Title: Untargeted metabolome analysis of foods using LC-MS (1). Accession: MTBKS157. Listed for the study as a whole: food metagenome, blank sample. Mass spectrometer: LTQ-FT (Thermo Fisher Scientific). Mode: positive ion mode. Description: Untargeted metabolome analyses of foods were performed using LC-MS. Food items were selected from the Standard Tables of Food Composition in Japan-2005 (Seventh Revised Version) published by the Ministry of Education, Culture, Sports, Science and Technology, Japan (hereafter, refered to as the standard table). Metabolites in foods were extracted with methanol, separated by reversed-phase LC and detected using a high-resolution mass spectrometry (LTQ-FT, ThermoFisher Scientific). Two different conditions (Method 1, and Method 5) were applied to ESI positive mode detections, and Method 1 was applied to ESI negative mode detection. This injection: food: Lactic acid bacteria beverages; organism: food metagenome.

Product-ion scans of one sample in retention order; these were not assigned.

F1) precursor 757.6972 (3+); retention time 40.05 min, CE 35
mz,intensity
341.213,12
622.053,6
892.400,5
893.079,13
966.316,100
967.145,31
1014.465,8
1015.068,10
1015.872,6
1904.796,5
1911.521,4
1971.760,15
1990.566,3
1997.770,4

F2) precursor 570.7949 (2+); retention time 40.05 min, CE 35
mz,intensity
235.097,4
245.162,6
263.121,7
439.920,100
507.275,5
634.383,27
635.491,4
878.504,30
879.519,9

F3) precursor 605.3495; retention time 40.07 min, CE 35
mz,intensity
369.176,7
370.118,9
420.275,7
465.202,20
466.265,5
473.325,6
482.399,20
483.273,100
484.323,21
500.363,22
501.269,83
502.285,16
588.379,41
589.470,10

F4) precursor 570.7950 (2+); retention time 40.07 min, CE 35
mz,intensity
235.108,3
245.178,5
262.974,7
439.913,100
507.276,5
634.461,29
635.501,4
878.507,33
879.606,9

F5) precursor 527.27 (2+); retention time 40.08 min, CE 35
mz,intensity
229.048,12
378.185,5
412.354,3
413.414,100
455.239,7
463.150,3
491.368,3
518.211,7
598.222,10
599.410,4
778.461,4
825.508,48
826.484,14
906.434,6

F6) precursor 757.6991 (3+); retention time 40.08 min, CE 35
mz,intensity
341.234,16
676.776,5
892.751,17
966.043,100
966.728,47
1014.812,20
1868.972,12
1871.595,6
1940.256,13
1959.992,64
1978.684,15
1980.237,31
1982.101,12
1998.848,15

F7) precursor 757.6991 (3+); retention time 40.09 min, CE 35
mz,intensity
341.237,11
622.184,7
892.798,10
966.302,100
967.170,30
1015.032,16
1967.293,4
1975.807,18
1990.508,3

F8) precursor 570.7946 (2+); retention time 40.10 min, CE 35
mz,intensity
235.169,4
263.026,5
439.948,100
507.101,4
634.446,21
635.476,5
878.533,29
879.631,9

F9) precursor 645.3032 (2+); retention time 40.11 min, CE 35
mz,intensity
406.313,19
435.313,13
463.227,41
579.132,7
616.426,13
626.822,9
633.158,10
635.873,7
674.265,13
809.353,6
827.332,100
836.244,9
884.428,48
1157.460,7

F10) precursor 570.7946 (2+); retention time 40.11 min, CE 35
mz,intensity
245.028,5
262.994,7
439.959,100
507.189,7
521.581,3
634.428,23
635.479,8
878.511,27
879.499,12

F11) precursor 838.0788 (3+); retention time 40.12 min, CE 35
mz,intensity
341.235,6
742.517,6
1013.257,9
1086.915,100
1135.411,10
1136.378,3
1982.054,7
1992.775,14

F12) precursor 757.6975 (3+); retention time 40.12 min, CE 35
mz,intensity
341.336,10
621.878,7
629.982,3
892.704,19
966.032,100
966.651,27
1014.598,17
1015.249,4
1029.567,5
1972.455,10
1987.910,5

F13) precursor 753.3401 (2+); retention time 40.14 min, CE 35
mz,intensity
350.214,6
435.339,13
463.189,22
622.256,34
674.316,16
735.546,18
832.373,27
884.506,52
941.504,11
958.500,28
1025.621,14
1026.616,7
1043.498,100
1271.737,13

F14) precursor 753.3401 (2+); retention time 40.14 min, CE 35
mz,intensity
435.224,15
463.137,38
622.279,39
674.238,21
735.345,8
736.115,9
832.387,32
884.497,50
885.502,10
958.908,10
1025.509,15
1026.521,11
1043.491,100
1044.556,21

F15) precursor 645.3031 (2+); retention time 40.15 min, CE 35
mz,intensity
350.213,3
406.247,17
434.727,3
435.336,12
463.135,38
616.317,17
627.241,6
674.319,12
827.369,100
835.848,4
836.593,4
884.468,44
941.326,4
1157.525,3

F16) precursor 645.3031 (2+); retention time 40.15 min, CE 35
mz,intensity
406.265,26
435.239,14
463.161,56
464.139,7
612.909,6
616.459,20
627.843,6
636.253,6
674.264,17
675.346,7
827.431,100
828.497,23
884.437,53
885.389,13

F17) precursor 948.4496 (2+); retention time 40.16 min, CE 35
mz,intensity
390.216,48
503.209,52
825.419,29
826.103,22
840.652,64
858.738,25
867.681,34
930.415,26
931.213,24
1177.528,26
1375.553,43
1376.637,25
1393.664,100
1394.779,49

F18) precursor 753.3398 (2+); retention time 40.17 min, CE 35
mz,intensity
341.095,9
463.198,18
622.338,31
674.264,17
735.910,8
832.508,20
884.549,50
958.452,100
959.198,51
1007.025,13
1025.600,13
1026.447,12
1043.421,83
1271.582,11

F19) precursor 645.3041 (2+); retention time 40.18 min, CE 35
mz,intensity
350.161,5
406.243,16
435.209,12
463.236,44
616.329,19
627.293,6
633.106,5
674.265,15
827.401,100
835.761,6
836.418,4
884.498,47
941.570,4
1157.608,4

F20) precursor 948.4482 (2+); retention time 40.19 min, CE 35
mz,intensity
390.223,51
503.254,55
763.468,19
825.787,49
840.780,75
858.376,27
867.677,23
930.787,33
1133.518,32
1177.471,22
1375.546,53
1376.664,34
1393.614,100
1394.690,53

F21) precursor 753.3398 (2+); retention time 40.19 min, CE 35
mz,intensity
435.202,20
463.208,40
622.308,39
674.418,22
832.477,27
884.399,59
885.214,18
958.393,18
959.080,53
960.146,16
1025.504,13
1026.631,15
1043.462,100
1044.581,44

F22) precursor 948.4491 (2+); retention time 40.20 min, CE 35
mz,intensity
390.178,57
503.165,88
825.429,37
840.499,68
858.442,29
930.503,37
1133.575,31
1177.504,41
1213.929,26
1357.715,27
1375.464,99
1393.720,100
1709.954,24
1860.214,22

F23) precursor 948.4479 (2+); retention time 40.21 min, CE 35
mz,intensity
390.282,39
503.279,46
825.461,26
840.713,41
858.697,24
867.689,24
930.632,43
1133.516,20
1177.600,27
1375.671,40
1376.700,26
1393.680,100
1394.824,42
1896.240,19

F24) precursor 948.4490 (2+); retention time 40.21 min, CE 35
mz,intensity
390.263,23
503.290,33
825.490,44
840.533,36
849.318,12
867.538,32
930.664,19
1133.599,29
1177.646,32
1375.630,62
1393.642,100
1691.602,13
1819.145,13
1863.160,10

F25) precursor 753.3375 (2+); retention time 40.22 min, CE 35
mz,intensity
341.270,10
463.177,4
622.082,12
674.229,5
735.791,4
832.490,8
884.561,19
885.468,7
958.010,40
958.765,100
959.765,16
1006.870,8
1007.596,6
1043.452,18

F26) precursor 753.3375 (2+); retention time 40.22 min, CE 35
mz,intensity
341.231,14
435.229,9
463.096,26
622.361,37
674.277,20
735.579,11
832.516,17
884.398,36
885.375,21
958.905,100
959.545,46
1025.521,13
1043.463,52
1044.594,19

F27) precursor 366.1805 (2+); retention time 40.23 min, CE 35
mz,intensity
150.009,16
235.158,17
297.190,7
319.154,8
342.245,6
343.294,7
348.308,16
357.255,22
384.079,10
435.272,10
497.318,5
564.288,21
582.350,100
583.420,5

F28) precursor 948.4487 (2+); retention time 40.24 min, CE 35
mz,intensity
390.250,27
503.263,49
763.285,15
825.454,32
840.488,54
858.594,20
867.575,23
930.496,45
1133.568,14
1147.532,14
1177.622,18
1357.685,12
1375.511,57
1393.667,100

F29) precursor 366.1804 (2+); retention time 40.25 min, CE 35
mz,intensity
149.993,11
235.144,24
297.234,5
319.193,9
342.347,5
343.234,12
348.230,15
357.265,19
384.230,14
435.369,13
497.265,5
564.340,24
582.346,100
583.438,13

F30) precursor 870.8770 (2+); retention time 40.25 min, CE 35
mz,intensity
415.191,10
657.447,9
666.854,11
738.917,13
747.975,26
753.998,31
762.896,47
771.921,11
780.896,64
820.596,7
843.950,11
852.804,100
859.627,11
1308.573,15

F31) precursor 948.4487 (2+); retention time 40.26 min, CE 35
mz,intensity
390.295,51
503.191,65
763.408,24
825.746,53
840.738,64
846.571,22
858.898,43
867.760,28
931.288,43
1375.616,43
1376.574,36
1393.624,100
1394.669,81
1395.736,33

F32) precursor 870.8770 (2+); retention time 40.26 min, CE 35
mz,intensity
415.260,7
654.914,4
657.526,5
738.817,10
739.448,4
748.032,23
753.986,24
762.985,42
772.164,10
781.088,48
843.837,7
852.995,100
1290.522,4
1308.511,11

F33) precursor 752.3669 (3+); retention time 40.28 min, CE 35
mz,intensity
341.242,9
884.654,9
958.322,100
959.135,15
1006.818,10
1892.098,5
1944.190,10
1990.379,6

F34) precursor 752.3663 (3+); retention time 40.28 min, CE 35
mz,intensity
341.308,11
884.764,10
958.290,100
959.072,20
959.677,6
1006.554,5
1007.193,7
1945.123,4
1981.622,6
1987.525,9

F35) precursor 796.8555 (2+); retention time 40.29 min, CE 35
mz,intensity
437.308,8
532.162,15
550.363,36
622.240,23
737.647,8
748.019,7
761.241,14
832.359,13
971.337,13
1023.339,13
1024.133,12
1043.628,100
1156.623,18
1358.843,7

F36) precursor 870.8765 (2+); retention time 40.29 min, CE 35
mz,intensity
415.288,8
657.485,15
673.018,8
708.684,16
738.951,11
747.866,19
753.942,34
762.984,44
771.940,17
780.880,50
789.723,9
843.821,10
852.870,100
1308.601,21

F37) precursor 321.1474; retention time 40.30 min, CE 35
mz,intensity
149.001,4
169.879,3
190.988,74
194.899,3
247.258,3
256.982,6
272.094,3
275.195,12
280.121,4
284.871,9
293.003,4
303.209,100
303.941,7

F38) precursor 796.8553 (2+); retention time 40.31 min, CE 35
mz,intensity
419.213,5
532.224,15
550.272,40
622.246,12
761.411,8
779.347,15
832.377,10
971.480,18
1015.212,7
1023.741,10
1024.663,6
1025.561,12
1043.551,100
1156.523,19

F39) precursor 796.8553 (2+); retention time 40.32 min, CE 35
mz,intensity
437.254,6
522.182,5
532.194,13
550.313,42
622.270,12
761.254,14
779.106,7
832.492,12
971.409,15
1025.512,6
1026.490,7
1043.442,100
1044.513,13
1156.580,20

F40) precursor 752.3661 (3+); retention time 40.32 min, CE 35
mz,intensity
341.188,9
622.054,5
884.700,9
958.344,100
1006.824,8

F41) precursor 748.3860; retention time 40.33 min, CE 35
mz,intensity
231.092,3
292.184,15
328.290,46
393.197,4
421.231,67
439.296,12
457.249,51
589.376,4
599.238,7
617.348,100
705.427,3
713.359,10
730.373,49
731.412,22

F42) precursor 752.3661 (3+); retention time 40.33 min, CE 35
mz,intensity
341.202,8
884.635,9
958.217,100
1006.582,6
1007.182,5
1962.767,6
1999.847,3

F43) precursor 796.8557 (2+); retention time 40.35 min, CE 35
mz,intensity
437.111,5
522.363,4
532.309,10
550.297,38
622.352,12
723.440,5
761.548,10
778.945,6
832.533,12
971.521,14
1025.535,11
1043.501,100
1156.681,11
1358.846,4

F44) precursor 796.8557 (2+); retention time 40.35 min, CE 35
mz,intensity
419.200,5
437.260,5
532.291,12
550.308,40
622.305,13
761.367,11
778.967,5
832.469,10
971.433,16
1025.578,9
1026.576,4
1043.492,100
1044.505,7
1156.584,16

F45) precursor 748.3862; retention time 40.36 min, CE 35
mz,intensity
231.158,4
292.079,13
328.225,48
404.308,5
421.242,69
439.231,10
457.240,47
589.416,8
599.395,5
600.285,6
617.311,100
713.420,8
730.403,40
731.394,16

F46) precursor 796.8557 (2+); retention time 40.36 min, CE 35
mz,intensity
532.168,17
550.253,52
551.337,14
622.316,14
761.303,12
779.302,10
832.442,10
971.506,18
972.643,11
1025.550,11
1043.474,100
1044.502,55
1156.560,17
1157.608,10

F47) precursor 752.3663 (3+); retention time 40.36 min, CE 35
mz,intensity
341.258,9
884.731,10
958.331,100
959.128,13
1006.755,11
1990.122,4

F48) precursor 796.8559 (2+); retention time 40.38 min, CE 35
mz,intensity
419.257,5
437.152,7
532.142,11
550.249,42
622.331,16
761.412,11
832.474,11
971.497,19
1025.530,7
1026.439,5
1043.527,100
1044.614,13
1156.652,12
1358.658,6

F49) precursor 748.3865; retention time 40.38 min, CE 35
mz,intensity
292.183,12
328.226,48
393.197,4
404.290,4
421.193,56
437.065,4
439.118,10
457.227,41
589.295,6
599.346,5
617.362,100
713.456,7
730.393,39
731.454,14

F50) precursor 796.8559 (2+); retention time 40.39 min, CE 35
mz,intensity
437.176,7
532.232,18
550.246,45
551.290,9
622.306,15
761.314,11
832.443,12
971.439,19
1025.531,7
1026.517,9
1043.534,100
1044.526,38
1156.608,15
1157.610,9

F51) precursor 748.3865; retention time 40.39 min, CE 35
mz,intensity
292.052,15
328.244,62
329.318,14
421.174,79
422.312,14
439.175,11
457.235,46
458.353,14
599.323,8
617.318,100
618.426,36
713.370,8
730.403,42
731.429,33

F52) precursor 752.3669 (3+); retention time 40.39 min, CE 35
mz,intensity
341.328,9
621.878,3
884.655,8
958.209,100
1006.833,9
1957.655,3
1960.833,3

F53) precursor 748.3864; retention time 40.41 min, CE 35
mz,intensity
292.150,19
328.238,68
329.266,22
421.199,76
422.240,37
439.238,11
457.305,62
458.379,23
617.339,100
618.367,66
713.425,9
730.428,37
731.454,56
732.524,12

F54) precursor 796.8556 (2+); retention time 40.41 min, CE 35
mz,intensity
532.135,18
550.277,52
551.359,8
622.315,15
761.277,11
832.415,12
971.520,18
972.546,8
1025.527,9
1026.541,8
1043.518,100
1044.524,36
1156.607,18
1157.692,8

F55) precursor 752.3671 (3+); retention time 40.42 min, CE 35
mz,intensity
341.302,7
884.407,3
958.260,100
1006.505,6
1925.180,6
1994.132,6
1997.714,3

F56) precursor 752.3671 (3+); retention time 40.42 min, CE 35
mz,intensity
341.224,10
622.143,5
884.452,4
885.242,9
958.338,100
959.153,32
1006.847,10

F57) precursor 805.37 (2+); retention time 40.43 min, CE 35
mz,intensity
673.481,25
695.556,17
724.613,17
726.923,54
764.256,37
765.827,24
766.511,32
769.922,89
782.948,41
785.834,16
787.287,100
902.317,31
905.247,41
950.477,33

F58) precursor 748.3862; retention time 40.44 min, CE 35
mz,intensity
292.139,15
328.235,58
329.313,10
421.229,69
422.245,15
439.313,8
457.281,51
458.261,9
589.320,6
617.328,100
618.346,32
713.349,7
730.431,37
731.402,29

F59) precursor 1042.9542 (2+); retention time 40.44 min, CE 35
mz,intensity
796.456,17
826.460,69
832.399,99
920.061,15
926.079,22
935.135,37
952.975,44
961.984,100
1006.329,36
1024.667,98
1025.572,29
1026.558,20
1463.679,18
1908.865,17

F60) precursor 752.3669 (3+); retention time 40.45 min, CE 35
mz,intensity
341.229,11
622.030,4
884.828,12
958.320,100
959.155,35
1006.813,10
1007.709,3
1949.045,3
1971.042,4
1990.500,4

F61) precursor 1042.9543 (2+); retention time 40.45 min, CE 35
mz,intensity
796.316,19
826.452,100
832.435,62
1006.367,39
1024.368,69
1025.474,24
1771.561,10
1915.195,17
1924.853,11
1969.734,17
1975.269,57
1983.935,62
1988.152,52
1996.088,23

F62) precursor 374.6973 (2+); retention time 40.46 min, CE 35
mz,intensity
131.932,9
309.096,3
365.632,8
617.342,100

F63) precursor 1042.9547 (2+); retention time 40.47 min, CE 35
mz,intensity
796.377,17
826.398,75
832.480,91
880.332,18
925.952,19
934.984,34
953.012,43
961.931,100
1006.354,35
1024.512,69
1025.429,50
1463.651,18
1946.741,35
1986.927,35

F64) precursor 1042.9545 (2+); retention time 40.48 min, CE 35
mz,intensity
796.447,28
826.457,100
832.505,52
1006.493,50
1024.379,64
1025.238,20
1934.069,22
1947.592,28
1951.669,48
1959.347,56
1979.107,31
1987.262,23
1988.323,100
1999.037,20

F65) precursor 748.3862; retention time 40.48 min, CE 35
mz,intensity
292.115,10
328.216,44
329.242,44
421.234,44
422.210,42
423.190,13
457.215,27
458.289,44
459.353,11
617.344,22
618.313,100
619.475,40
731.358,56
732.365,41

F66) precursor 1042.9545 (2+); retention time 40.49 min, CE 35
mz,intensity
826.370,21
827.447,28
832.376,76
926.520,17
935.257,46
953.388,28
962.571,49
1007.457,15
1025.552,68
1026.600,22
1464.379,15
1945.575,21
1964.377,18
1982.967,100

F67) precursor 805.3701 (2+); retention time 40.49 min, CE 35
mz,intensity
527.207,46
564.728,38
703.520,100
767.107,39
770.501,32
775.816,54
896.722,28
902.978,39
1051.104,28
1093.527,37
1243.528,30
1296.621,48
1467.179,40
1541.964,31

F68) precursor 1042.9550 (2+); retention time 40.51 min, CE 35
mz,intensity
826.418,65
832.456,84
935.210,37
952.905,41
962.015,100
1024.552,82
1025.477,31
1913.844,34
1916.211,72
1918.988,34
1960.321,36
1978.555,82
1980.452,45
1991.462,33

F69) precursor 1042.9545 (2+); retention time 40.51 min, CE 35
mz,intensity
826.400,79
832.361,50
1006.405,43
1024.338,36
1025.490,24
1863.836,18
1931.332,100
1954.083,21
1962.177,70
1969.600,61
1970.687,42
1975.940,26
1991.221,18
1997.214,57

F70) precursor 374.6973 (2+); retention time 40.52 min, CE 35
mz,intensity
132.082,8
365.660,9
617.365,100

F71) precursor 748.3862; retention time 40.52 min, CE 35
mz,intensity
328.195,29
329.245,46
421.226,37
422.150,47
423.296,33
457.450,16
458.375,40
459.367,24
617.533,13
618.377,77
619.308,100
731.338,29
732.404,62
733.435,19

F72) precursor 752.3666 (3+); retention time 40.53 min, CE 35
mz,intensity
341.251,11
884.797,9
885.653,4
958.378,100
959.239,43
1006.895,9
1007.768,4
1949.881,8
1966.351,5
1971.773,3
1990.355,8
1991.229,3

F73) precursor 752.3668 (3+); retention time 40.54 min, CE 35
mz,intensity
341.232,14
884.817,11
885.713,5
958.372,100
959.226,56
1006.538,4
1007.343,15
1900.808,3

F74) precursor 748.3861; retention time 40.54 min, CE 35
mz,intensity
328.192,52
329.243,39
421.178,43
422.255,56
423.325,15
457.236,27
458.311,49
459.359,13
617.539,29
618.357,100
619.326,41
714.375,18
731.519,62
732.415,36

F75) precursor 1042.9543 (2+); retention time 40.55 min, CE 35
mz,intensity
827.339,37
832.387,100
833.425,22
926.454,24
935.454,34
953.443,38
962.445,84
1007.395,24
1024.560,24
1025.418,74
1026.537,23
1973.307,31
1983.844,42
1984.954,30

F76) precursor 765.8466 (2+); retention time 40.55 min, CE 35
mz,intensity
415.333,57
642.906,44
657.794,34
666.840,16
675.859,100
684.893,83
747.869,25
900.497,15
936.426,20
954.503,23
977.649,17
1098.441,42
1116.014,19
1116.614,82

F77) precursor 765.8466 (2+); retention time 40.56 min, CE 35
mz,intensity
415.313,51
574.038,11
643.071,58
655.008,11
658.042,35
667.100,12
675.986,100
685.038,93
748.037,26
954.439,20
1098.460,35
1099.469,12
1116.459,70
1117.530,19

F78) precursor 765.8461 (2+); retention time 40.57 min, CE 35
mz,intensity
415.291,67
642.864,54
654.842,16
657.872,42
675.868,68
684.881,86
747.796,37
870.512,15
900.552,26
936.535,13
954.517,28
977.339,16
1098.516,44
1116.535,100

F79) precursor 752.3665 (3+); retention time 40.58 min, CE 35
mz,intensity
341.268,12
622.131,5
884.463,4
885.199,10
958.387,100
959.249,52
1006.501,3
1007.326,11

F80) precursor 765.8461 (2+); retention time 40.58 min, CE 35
mz,intensity
415.304,62
574.137,18
642.981,49
658.094,47
663.988,14
667.067,15
676.051,89
685.008,100
748.031,50
954.531,21
1098.493,31
1099.428,14
1116.431,83
1117.559,22

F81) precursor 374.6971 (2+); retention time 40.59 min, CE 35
mz,intensity
131.942,6
365.675,8
617.295,100

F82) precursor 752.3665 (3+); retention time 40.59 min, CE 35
mz,intensity
341.232,17
342.233,4
622.157,7
819.398,3
884.929,11
885.729,7
958.497,100
959.111,65
959.774,31
1006.996,12
1007.813,12
1995.817,4

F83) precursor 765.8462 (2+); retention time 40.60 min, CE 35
mz,intensity
415.334,57
642.875,43
657.820,35
666.938,10
675.864,68
684.985,100
747.801,27
870.463,12
900.577,13
936.467,15
954.474,24
977.852,9
1098.428,36
1116.445,72

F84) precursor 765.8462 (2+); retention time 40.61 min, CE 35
mz,intensity
415.272,62
583.003,12
643.008,46
654.900,13
658.036,47
676.011,84
685.044,100
748.011,42
900.520,13
954.410,16
1098.446,40
1099.417,12
1116.456,69
1117.509,37

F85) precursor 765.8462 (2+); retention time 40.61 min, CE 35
mz,intensity
415.296,57
416.395,16
643.093,45
657.840,22
658.508,33
664.108,15
676.151,81
685.100,100
685.930,16
748.163,25
1098.413,30
1099.476,16
1116.493,51
1117.484,38

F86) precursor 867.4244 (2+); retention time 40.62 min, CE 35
mz,intensity
390.267,34
503.265,50
763.414,14
840.601,27
849.544,19
971.378,13
1147.664,13
1177.565,22
1195.676,11
1213.583,66
1231.605,100
1326.720,11
1344.623,12
1529.210,13

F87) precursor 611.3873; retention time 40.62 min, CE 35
mz,intensity
175.096,26
212.963,25
271.203,100
296.094,31
324.142,71
370.276,45
387.373,21
409.183,36
437.138,38
488.493,13
565.424,15
589.051,23
593.554,95
594.566,12

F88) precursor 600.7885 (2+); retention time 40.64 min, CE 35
mz,intensity
415.290,20
492.782,7
501.882,6
510.826,60
519.822,100
520.812,5
582.815,6
624.459,8
768.370,6
786.466,25
816.379,10
834.441,18
978.537,6
996.482,24

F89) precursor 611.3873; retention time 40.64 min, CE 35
mz,intensity
175.102,39
271.269,100
296.012,24
324.146,60
370.360,63
387.464,20
408.843,45
409.479,22
437.028,32
489.013,12
565.359,17
593.611,73
594.497,28
602.014,17

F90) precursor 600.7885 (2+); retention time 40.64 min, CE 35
mz,intensity
205.033,6
415.286,17
493.002,6
510.918,63
519.940,100
582.867,5
624.345,8
786.377,20
787.479,6
816.453,6
834.429,13
978.467,5
996.465,20
997.439,7

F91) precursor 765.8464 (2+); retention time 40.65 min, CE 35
mz,intensity
415.239,51
416.254,19
643.141,38
643.895,17
658.285,44
675.815,27
676.546,75
684.805,39
685.488,100
748.379,43
1098.341,24
1099.460,18
1116.516,52
1117.375,59
